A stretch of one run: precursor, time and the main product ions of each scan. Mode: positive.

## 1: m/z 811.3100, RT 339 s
80.9468	17
184.0733	13
306.9635	17
375.7650	13
409.1656	23
410.1507	13
425.1357	100
426.0289	13
426.1381	31
427.1245	13

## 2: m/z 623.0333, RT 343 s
393.9744	14
413.9774	14
415.9691	16
455.9854	23
475.9962	24
477.9934	30
540.0043	100
541.0058	13
558.0220	22
623.0349	84

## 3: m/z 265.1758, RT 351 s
154.0644	27
159.0675	20
177.0401	22
180.0793	14
183.0674	19
195.0703	15
196.0748	34
197.0789	29
209.0838	15
210.0907	100

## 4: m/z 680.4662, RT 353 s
164.9296	18
171.0979	16
175.0362	18
238.9589	16
244.8703	16
367.0308	16
534.9301	18
537.0274	18
554.2209	16
680.4623	100

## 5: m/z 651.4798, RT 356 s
111.0402	6
161.1023	6
176.9850	5
319.2238	6
335.2220	16
336.2238	6
337.2349	100
337.2952	5
338.2385	26
339.2404	6

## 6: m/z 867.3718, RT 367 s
403.6574	5
415.2050	7
437.1890	14
453.1680	100
453.2332	11
454.1711	31
455.1681	15
456.1712	4
457.2010	5
501.1139	5

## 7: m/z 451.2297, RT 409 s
136.9335	14
264.1934	15
273.1403	11
273.9984	13
296.8096	15
313.2829	14
321.2058	12
345.0497	11
373.2146	11
451.2332	100

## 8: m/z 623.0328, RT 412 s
327.3351	13
353.9518	15
393.9693	15
415.9708	17
475.9941	23
477.9883	35
540.0069	79
541.0103	21
558.0153	21
623.0309	100

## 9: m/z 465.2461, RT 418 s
125.0911	9
141.0061	6
273.1401	7
328.1506	7
355.3610	7
371.1741	7
393.3797	7
416.9485	6
436.1526	7
465.2473	100

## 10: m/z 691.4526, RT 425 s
146.9799	8
203.0450	5
321.1429	26
388.2592	5
420.7644	6
421.2326	100
422.2372	33
424.2374	5
551.4942	6
591.5212	7

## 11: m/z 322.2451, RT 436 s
172.0751	57
173.0832	25
183.0706	41
184.0750	48
185.0903	16
186.0892	27
198.0916	100
199.0961	31
210.0971	17
224.0990	29

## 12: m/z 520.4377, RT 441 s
85.0284	18
113.0920	14
135.1154	16
153.1272	18
171.1421	15
189.1540	16
242.2826	100
281.1753	13
301.1440	13
443.3418	17

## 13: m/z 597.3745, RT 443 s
93.1066	3
130.9568	3
179.1017	3
234.0341	3
266.0868	3
301.1384	24
319.2248	100
320.2283	24
321.2289	4
595.3832	8

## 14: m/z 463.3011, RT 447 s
98.0306	18
147.1211	25
187.0908	16
258.0038	18
263.1959	16
297.1932	19
319.2350	17
354.2042	16
429.3793	17
463.3023	100

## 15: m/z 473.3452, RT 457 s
123.1158	11
131.0796	13
147.0102	9
179.9327	14
209.0859	12
345.2232	10
359.2087	9
382.3442	10
402.2330	11
473.3463	100

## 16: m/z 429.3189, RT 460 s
151.0933	9
153.0017	6
159.0802	7
214.2221	6
297.1283	6
337.2137	8
339.2182	6
355.3314	7
410.3026	6
429.3199	100

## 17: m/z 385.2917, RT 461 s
98.0327	11
111.1199	11
162.9495	14
163.1500	11
225.1552	13
266.2751	13
320.8996	11
324.1518	12
324.3260	19
385.2881	100

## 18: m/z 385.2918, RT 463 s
121.1015	12
123.1202	13
140.9944	13
163.1609	15
194.1928	14
264.9887	16
324.3299	29
324.3914	13
341.1907	12
385.2927	100

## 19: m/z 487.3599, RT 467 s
101.0952	12
107.0857	10
136.0557	11
185.0538	12
255.2368	12
273.0748	10
285.2332	11
312.1469	13
342.2495	11
487.3615	100

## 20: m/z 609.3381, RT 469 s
165.0573	9
186.0067	9
229.1427	18
309.2001	9
321.2308	10
420.3328	9
467.3640	13
471.9467	10
502.3833	9
609.3412	100

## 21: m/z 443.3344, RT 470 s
209.1176	11
255.9995	9
272.2541	9
283.2588	16
284.2628	16
323.1505	9
340.3228	16
343.3276	10
440.4020	14
443.3330	100

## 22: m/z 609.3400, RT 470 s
167.1607	6
177.1174	7
253.1513	6
276.0754	6
310.2531	6
321.2308	13
415.2539	6
437.3204	6
607.3193	8
609.3380	100

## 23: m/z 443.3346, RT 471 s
105.0669	13
143.0887	15
166.1188	14
193.1251	14
283.2628	38
284.2623	16
340.3268	21
405.3447	14
440.4086	15
443.3341	100

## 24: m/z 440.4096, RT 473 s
105.0690	49
123.0806	43
145.0261	37
190.1367	38
283.2664	72
284.2691	64
285.2682	46
337.2003	37
340.3216	100
341.3194	64

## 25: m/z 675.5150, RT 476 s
177.0537	10
184.0735	9
193.1166	11
320.9739	9
321.2416	100
322.2419	38
323.3430	10
377.2673	27
378.2649	19
673.6001	9

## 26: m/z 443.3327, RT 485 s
133.1015	11
149.0247	9
275.0060	8
275.1115	8
283.2554	12
313.1974	8
368.8493	13
371.2852	8
409.7789	11
443.3330	100

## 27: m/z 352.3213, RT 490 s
99.0568	10
109.0987	10
109.1173	10
159.0679	37
160.0750	11
172.0738	100
186.0926	15
200.1081	11
212.1092	11
333.2516	12

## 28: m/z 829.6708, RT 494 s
184.0735	100
185.0713	10
221.1343	8
441.1110	9
498.2749	9
519.2508	10
520.2728	9
576.5166	10
689.6493	14
829.6705	11

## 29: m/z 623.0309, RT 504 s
252.2631	17
265.2725	20
351.9612	18
393.9700	34
475.9946	28
477.9916	45
540.0053	100
558.0118	29
559.0414	17
623.0294	99

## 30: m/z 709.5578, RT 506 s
186.0525	3
263.1795	4
353.2659	100
354.2717	20
355.2754	3
377.3037	5
378.2975	3
379.2806	68
379.3611	3
380.2851	16

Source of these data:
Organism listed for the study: Homo sapiens
MS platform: maXis
Preparation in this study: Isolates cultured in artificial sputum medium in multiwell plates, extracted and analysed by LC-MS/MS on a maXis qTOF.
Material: culture
Medium: artificial sputum medium
Study: CF Strains ASM Media
